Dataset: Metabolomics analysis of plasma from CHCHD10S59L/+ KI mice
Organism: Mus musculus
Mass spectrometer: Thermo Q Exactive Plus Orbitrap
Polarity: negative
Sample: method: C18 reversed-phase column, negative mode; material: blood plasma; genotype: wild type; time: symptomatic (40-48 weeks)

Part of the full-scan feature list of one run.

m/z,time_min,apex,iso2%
134.894,0.41,1.2e6,-
99.925,0.48,2.1e6,-
144.923,0.49,2.8e6,-
116.927,0.50,4.4e7,-
117.927,0.50,5.1e6,-
114.933,0.55,2.3e6,-
235.926,0.58,1.1e7,-
118.926,0.58,1.4e6,-
207.931,0.60,8.0e6,-
352.854,0.61,3.8e6,-
261.851,0.61,3.9e6,-
365.884,0.65,2.3e6,3
272.959,0.65,3.8e6,26
418.895,0.65,2.8e6,14
246.887,0.65,2.6e6,-
275.906,0.65,2.2e6,16
291.884,0.65,2.2e6,-
434.873,0.65,1.9e6,17
402.917,0.65,1.5e6,23
405.865,0.65,1.4e6,16
421.842,0.65,1.3e6,-
174.955,0.66,2.9e7,1
288.937,0.66,1.1e7,12
304.915,0.66,8.9e6,5
146.960,0.66,3.3e6,-
225.897,0.66,1.1e6,-
115.920,0.67,1.9e7,3
158.978,0.67,9.9e6,14
132.922,0.67,1.9e6,-
356.925,0.67,1.7e6,11
372.902,0.67,1.7e6,7
130.983,0.67,1.6e6,-
440.889,0.67,1.5e6,-
242.944,0.68,6.6e6,2
226.966,0.68,5.6e6,14
362.941,0.68,4.4e6,13
294.954,0.68,3.8e6,12
310.932,0.68,3.7e6,5
378.918,0.68,4.3e6,10
394.892,0.68,2.1e6,22
446.906,0.68,2.0e6,-
530.867,0.68,1.6e6,12
462.880,0.68,1.6e6,-
514.893,0.68,1.4e6,7
598.855,0.68,1.4e6,16
452.923,0.70,3.3e6,-
756.822,0.70,1.6e6,-
672.860,0.70,1.3e6,-
520.911,0.70,1.5e6,-
113.988,0.75,2.7e6,-
317.952,0.75,1.1e6,-
788.770,0.75,3.9e6,33
604.873,0.75,2.8e6,-
840.783,0.75,1.5e6,-
706.807,0.75,1.4e6,-
282.907,0.75,1.3e6,-
780.783,0.75,1.2e6,-
620.846,0.76,6.2e6,18
688.834,0.76,3.0e6,18
856.757,0.76,2.1e6,35
296.883,0.76,1.3e6,-
112.984,0.76,1.2e8,-
248.961,0.76,3.7e7,2
264.935,0.76,2.8e7,7
180.972,0.76,2.1e7,1
128.959,0.76,2.1e7,8
316.948,0.76,1.9e7,-
348.896,0.76,1.8e7,13
484.871,0.76,1.6e7,14
416.884,0.76,1.5e7,13
400.910,0.76,1.3e7,7
500.845,0.76,1.1e7,-
468.897,0.76,1.0e7,7
552.859,0.76,1.0e7,15
432.858,0.76,8.1e6,19
384.936,0.76,6.0e6,4
536.885,0.76,5.3e6,-
516.819,0.76,5.0e6,30
736.756,0.76,3.1e6,39
804.744,0.76,3.0e6,49
448.832,0.76,2.0e6,33
212.921,0.76,1.3e6,-
532.793,0.76,1.1e6,-
332.922,0.77,2.5e7,7
568.833,0.77,1.1e7,22
280.909,0.77,1.0e7,-
636.820,0.77,8.3e6,23
196.946,0.77,7.8e6,9
584.807,0.77,6.1e6,31
652.794,0.77,6.0e6,33
364.870,0.77,5.8e6,21
720.782,0.77,5.4e6,33
704.808,0.77,5.1e6,-
772.796,0.77,3.4e6,-
668.769,0.77,2.8e6,-
502.844,0.77,2.6e6,8
600.781,0.77,2.2e6,38
820.718,0.77,1.7e6,48
752.730,0.77,1.3e6,52
684.743,0.77,1.1e6,-
115.920,0.79,1.3e6,-
172.022,0.79,1.1e6,-
213.049,0.80,6.7e6,1
343.944,0.80,1.2e6,9
364.998,0.80,1.2e6,-
281.037,0.80,1.1e6,-
186.038,0.81,2.2e6,-
191.994,0.81,4.1e6,5
293.050,0.81,1.5e6,-
59.012,0.82,2.6e6,-
131.082,0.82,1.4e6,-
174.088,0.82,1.3e6,-
198.049,0.83,6.3e6,-
117.927,0.83,1.2e6,-
225.061,0.83,7.9e7,2
89.023,0.83,5.6e7,1
124.006,0.83,3.2e7,5
119.034,0.83,3.1e7,1
71.012,0.83,1.9e7,-
101.023,0.83,1.7e7,-
143.034,0.83,1.4e7,-
145.061,0.83,1.2e7,-
130.061,0.83,5.4e6,-
118.050,0.83,5.0e6,-
310.126,0.83,4.9e6,-
149.045,0.83,4.6e6,-
87.007,0.83,4.1e6,-
85.028,0.83,2.6e6,-
214.023,0.83,1.2e6,-
95.013,0.83,1.2e6,-
125.023,0.83,1.2e6,-
179.055,0.84,1.8e8,1
161.045,0.84,2.5e7,1
131.034,0.84,4.9e6,-
59.012,0.84,3.8e6,-
298.115,0.84,3.7e6,-
72.992,0.84,1.6e6,-
113.023,0.84,2.0e7,1
302.101,0.84,6.0e6,-
325.126,0.84,2.9e6,-
146.045,0.84,1.5e6,-
344.102,0.84,1.5e6,-
337.126,0.85,4.1e6,-
157.061,0.85,3.8e6,-
181.071,0.85,2.1e6,-
242.081,0.85,1.8e6,-
164.038,0.85,1.6e6,-
277.973,0.85,1.5e6,-
304.071,0.85,1.1e6,-
193.035,0.85,5.8e6,-
412.032,0.85,4.6e6,4
157.036,0.86,6.2e6,-
195.051,0.86,2.1e7,1
264.041,0.86,3.2e6,-
200.017,0.86,1.5e6,-
154.011,0.87,1.2e7,1
165.040,0.87,4.9e6,-
221.999,0.87,3.5e6,-
88.039,0.87,3.3e6,-
72.992,0.87,3.0e6,-
237.974,0.87,2.8e6,10
346.988,0.87,1.4e6,-
99.924,0.87,1.2e6,-
309.032,0.87,1.2e6,-
169.985,0.87,1.2e6,-
325.006,0.87,1.1e6,-
132.029,0.87,5.1e7,1
365.006,0.87,2.9e6,-
317.980,0.87,1.8e6,-
287.050,0.87,1.6e6,-
269.088,0.88,2.3e6,-
279.090,0.88,2.0e6,-
273.972,0.88,1.2e6,-
135.029,0.89,2.7e7,1
367.106,0.89,1.1e7,3
251.989,0.89,3.3e6,-
366.109,0.89,2.7e6,-
253.057,0.89,2.0e6,-
180.930,0.89,1.5e6,-
116.927,0.89,3.7e7,-
277.033,0.89,2.6e7,2
115.920,0.89,1.5e7,-
105.018,0.89,6.6e6,-
164.956,0.89,5.4e6,-
117.928,0.89,4.6e6,-
329.945,0.89,2.0e6,-
114.933,0.89,1.9e6,-
99.925,0.89,1.8e6,-
144.923,0.89,1.7e6,-
230.007,0.89,1.4e6,-
396.992,0.89,1.4e6,-
285.083,0.89,1.2e6,-
96.968,0.90,6.4e7,1
78.958,0.90,9.6e6,-
216.928,0.90,8.4e6,-
194.946,0.90,7.8e6,-
176.935,0.90,6.0e6,-
232.902,0.90,3.7e6,-
314.906,0.90,2.9e6,-
323.080,0.90,2.2e6,-
198.917,0.90,1.8e6,-
336.888,0.90,1.8e6,-
352.862,0.90,1.5e6,-
215.032,0.90,4.2e7,33
278.982,0.90,4.0e6,-
196.894,0.90,3.3e6,-
285.990,0.90,1.6e6,-
330.880,0.90,1.5e6,-
259.023,0.90,1.5e6,-
154.927,0.90,6.9e6,-
170.901,0.90,2.9e6,-
156.924,0.90,2.4e6,-
257.811,0.90,1.6e6,-
199.969,0.90,1.5e6,-
303.921,0.90,1.3e6,-
259.808,0.90,1.2e6,-
92.927,0.91,7.7e6,-
94.924,0.91,4.9e6,-
233.078,0.91,5.4e6,-
108.901,0.91,4.7e6,-
110.898,0.91,3.1e6,-
199.037,0.91,3.0e6,37
135.894,0.92,6.1e6,-
173.092,0.92,1.2e6,-
164.835,0.92,1.5e6,-
203.799,0.93,1.2e6,-
253.023,0.94,4.4e6,6
215.067,0.94,8.7e7,1
237.049,0.94,5.7e6,-
314.993,0.94,2.5e6,-
313.045,0.95,4.9e6,-
335.027,0.95,1.9e6,-
321.966,0.95,1.9e6,-
223.831,0.95,1.4e6,-
259.808,0.95,1.2e6,-
257.811,0.95,1.2e6,-
351.001,0.95,1.2e6,-
132.945,0.95,4.3e6,-
203.067,0.95,4.1e6,-
78.958,0.95,3.2e6,-
221.834,0.95,2.1e6,-
194.946,0.95,1.9e6,-
199.969,0.95,1.6e6,-
176.935,0.95,1.5e6,-
216.928,0.95,1.2e6,-
155.865,0.97,2.1e6,-
197.808,0.97,1.2e8,50
195.811,0.97,9.6e7,-
134.894,0.97,7.8e7,-
136.891,0.97,2.6e7,-
201.802,0.97,1.4e7,-
315.042,0.97,1.2e7,2
193.815,0.97,5.2e6,-
160.841,0.97,5.0e6,96
209.808,0.97,1.4e6,-
137.891,0.98,2.8e6,-
196.811,0.98,1.8e6,-
229.012,0.98,1.7e6,-
245.752,0.99,2.8e6,-
174.839,0.99,2.7e6,-
241.758,0.99,1.4e7,72
239.760,0.99,7.4e6,-
80.915,0.99,1.6e6,-
287.706,0.99,1.2e6,-
285.708,0.99,1.3e6,-
135.894,1.00,8.5e6,-
132.899,1.00,3.6e6,-
78.918,1.00,1.6e6,-
172.842,1.02,2.7e6,-
108.901,1.02,1.5e6,-
153.868,1.03,3.1e6,-
163.846,1.03,1.1e6,-
162.842,1.04,1.8e6,-
161.849,1.05,1.1e6,-
207.836,1.06,6.1e6,-
164.839,1.07,1.6e6,-
432.583,1.07,1.3e6,-
215.868,1.08,3.1e6,-
209.833,1.08,1.9e6,-
434.580,1.08,1.6e6,-
205.839,1.08,5.7e6,-
217.865,1.08,2.0e6,-
157.862,1.08,1.7e6,-
78.918,1.08,1.2e6,-
61.987,1.09,3.8e6,-
122.893,1.09,1.8e6,-
297.734,1.10,3.1e6,51
295.737,1.10,2.2e6,-
261.073,1.11,3.3e6,-
321.967,1.11,1.3e6,31
229.048,1.12,3.5e6,34
313.066,1.13,3.9e6,-
329.040,1.13,2.0e6,9
233.078,1.14,1.0e7,2
215.067,1.14,8.0e6,-
347.004,1.14,2.0e6,-
379.972,1.14,1.3e6,-
443.921,1.14,1.3e6,-
658.069,1.14,1.3e6,-
285.990,1.14,1.3e6,-
607.133,1.14,1.2e6,-
96.959,1.14,1.2e6,-
621.131,1.15,1.4e6,-
343.995,1.17,1.5e8,2
688.998,1.17,5.0e6,8
605.157,1.17,3.1e6,-
239.077,1.17,1.6e6,-
342.000,1.18,9.5e6,-
135.894,1.18,3.8e6,-
144.923,1.18,1.4e6,-
116.920,1.18,1.4e6,-
134.894,1.18,3.6e7,-
115.920,1.18,1.2e7,-
136.891,1.18,1.1e7,-
152.001,1.18,6.0e6,-
132.899,1.18,1.7e6,-
137.891,1.18,1.3e6,-
103.919,1.18,1.1e6,-
637.090,1.19,4.8e6,-
578.081,1.19,1.6e6,-
634.091,1.19,1.2e6,-
160.024,1.19,1.2e6,-
132.922,1.19,1.8e6,-
112.984,1.20,1.6e6,-
444.094,1.21,5.1e6,-
636.086,1.21,1.8e7,-
290.951,1.21,1.4e6,-
243.968,1.23,2.1e6,-
89.023,1.24,1.5e8,1
99.924,1.24,1.5e6,-
221.012,1.25,1.1e6,-
187.041,1.26,2.1e6,-
273.073,1.26,3.1e6,-
110.975,1.26,1.2e6,-
391.009,1.27,2.9e7,-
159.113,1.27,1.1e6,-
291.084,1.28,1.0e9,2
389.051,1.29,3.1e6,-
247.094,1.29,3.1e6,-
639.095,1.29,2.1e6,-
403.067,1.29,1.7e6,-
583.175,1.29,2.5e7,-
389.015,1.30,1.6e6,-
96.959,1.33,1.2e6,-
290.953,1.34,1.4e6,-
340.001,1.34,1.3e6,-
144.922,1.40,1.5e6,-
87.007,1.40,2.8e6,-
191.019,1.41,7.5e7,1
111.008,1.41,7.2e6,-
638.148,1.42,1.1e6,-
87.007,1.42,2.5e6,-
180.066,1.46,2.6e6,-
313.066,1.46,1.9e6,-
346.056,1.46,1.8e6,-
157.900,1.52,1.2e6,-
166.017,1.53,2.1e6,-
352.997,1.54,9.2e6,-
354.994,1.54,5.0e6,66
170.832,1.59,2.4e6,44
117.928,1.59,1.8e6,-
168.835,1.59,1.5e6,-
285.990,1.59,2.8e6,-
353.011,1.59,1.8e6,-
151.025,1.62,2.0e6,-
128.034,1.63,1.2e7,1
369.006,1.63,8.6e6,-
370.008,1.65,1.2e6,-
117.018,1.66,4.6e6,1
197.808,1.70,6.4e6,44
195.811,1.70,5.1e6,-
205.839,1.80,1.5e6,-
207.836,1.80,1.4e6,-
243.062,1.85,1.7e6,-
103.039,1.92,7.1e6,1
227.905,1.92,2.6e6,63
247.963,1.92,2.4e6,-
103.039,2.06,3.5e6,-
207.931,2.17,3.2e6,-
235.926,2.19,4.2e6,-
68.994,2.26,1.5e6,-
103.039,2.32,4.0e6,-
96.959,2.60,2.9e7,-
98.955,2.61,1.4e6,-
241.883,2.63,1.7e6,-
164.071,3.37,4.4e6,-
187.061,5.25,1.2e6,-
203.082,5.26,5.3e6,1
194.045,5.33,2.1e6,-
117.055,5.42,4.2e6,1
158.081,5.63,1.8e6,-
218.103,5.65,2.2e6,-
202.108,5.76,1.8e6,-
144.066,5.81,4.1e6,1
115.039,5.87,2.1e6,-
200.092,5.92,1.5e6,-
137.023,5.95,1.3e6,-
181.050,6.03,2.0e6,-
208.061,6.19,2.4e6,-
145.050,6.26,5.9e6,-
